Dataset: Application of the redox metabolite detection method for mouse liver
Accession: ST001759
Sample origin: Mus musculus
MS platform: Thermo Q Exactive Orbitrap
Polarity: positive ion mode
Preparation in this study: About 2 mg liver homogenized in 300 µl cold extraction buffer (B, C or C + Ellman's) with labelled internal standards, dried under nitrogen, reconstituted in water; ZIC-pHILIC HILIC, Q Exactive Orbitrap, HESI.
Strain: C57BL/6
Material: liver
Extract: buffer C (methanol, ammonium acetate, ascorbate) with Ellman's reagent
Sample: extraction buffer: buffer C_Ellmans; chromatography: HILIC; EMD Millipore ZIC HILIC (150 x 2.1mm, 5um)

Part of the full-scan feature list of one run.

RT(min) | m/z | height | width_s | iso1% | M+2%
15.14 | 250.892 | 1.7e4 | 18 | - | -
15.14 | 104.107 | 1.7e4 | 23 | - | -
15.17 | 277.180 | 2.1e4 | 29 | - | -
15.17 | 342.861 | 1.9e4 | 11 | - | -
15.17 | 159.157 | 1.9e4 | 12 | - | -
15.19 | 130.933 | 4.2e4 | 240 | - | -
15.19 | 188.129 | 2.9e4 | 179 | - | -
15.19 | 127.112 | 2.9e4 | 252 | - | -
15.19 | 75.094 | 2.2e4 | 21 | - | -
15.19 | 196.967 | 2.2e4 | 44 | - | -
15.19 | 174.112 | 1.7e4 | 20 | - | -
15.22 | 371.101 | 4.8e4 | 158 | - | -
15.22 | 457.158 | 2.8e4 | 121 | - | -
15.22 | 125.037 | 2.2e4 | 39 | - | -
15.22 | 124.059 | 2.0e4 | 30 | - | -
15.24 | 173.117 | 2.5e4 | 18 | - | -
15.24 | 302.869 | 2.0e4 | 86 | - | -
15.24 | 254.175 | 1.7e4 | 20 | - | -
15.27 | 350.326 | 3.0e4 | 33 | - | -
15.27 | 212.986 | 2.6e4 | 201 | - | -
15.27 | 293.174 | 1.9e4 | 36 | - | -
15.27 | 140.082 | 1.9e4 | 36 | - | -
15.27 | 155.070 | 1.7e4 | 15 | - | -
15.27 | 154.134 | 1.7e4 | 17 | - | -
15.29 | 160.181 | 1.9e4 | 17 | - | -
15.29 | 266.915 | 1.8e4 | 12 | - | -
15.29 | 118.065 | 1.8e4 | 17 | - | -
15.32 | 98.984 | 4.1e4 | 17 | - | -
15.32 | 186.912 | 1.9e4 | 39 | - | -
15.34 | 274.910 | 4.0e4 | 92 | - | -
15.34 | 156.991 | 2.5e4 | 86 | - | -
15.34 | 187.097 | 1.9e4 | 41 | - | -
15.34 | 343.895 | 1.8e4 | 21 | - | -
15.37 | 223.064 | 1.8e4 | 24 | - | -
15.37 | 87.092 | 1.7e4 | 23 | - | -
15.39 | 226.097 | 2.7e4 | 178 | - | -
15.39 | 189.135 | 2.6e4 | 21 | - | -
15.39 | 211.169 | 2.4e4 | 107 | - | -
15.39 | 362.210 | 1.7e4 | 18 | - | -
15.42 | 118.069 | 2.9e4 | 122 | - | -
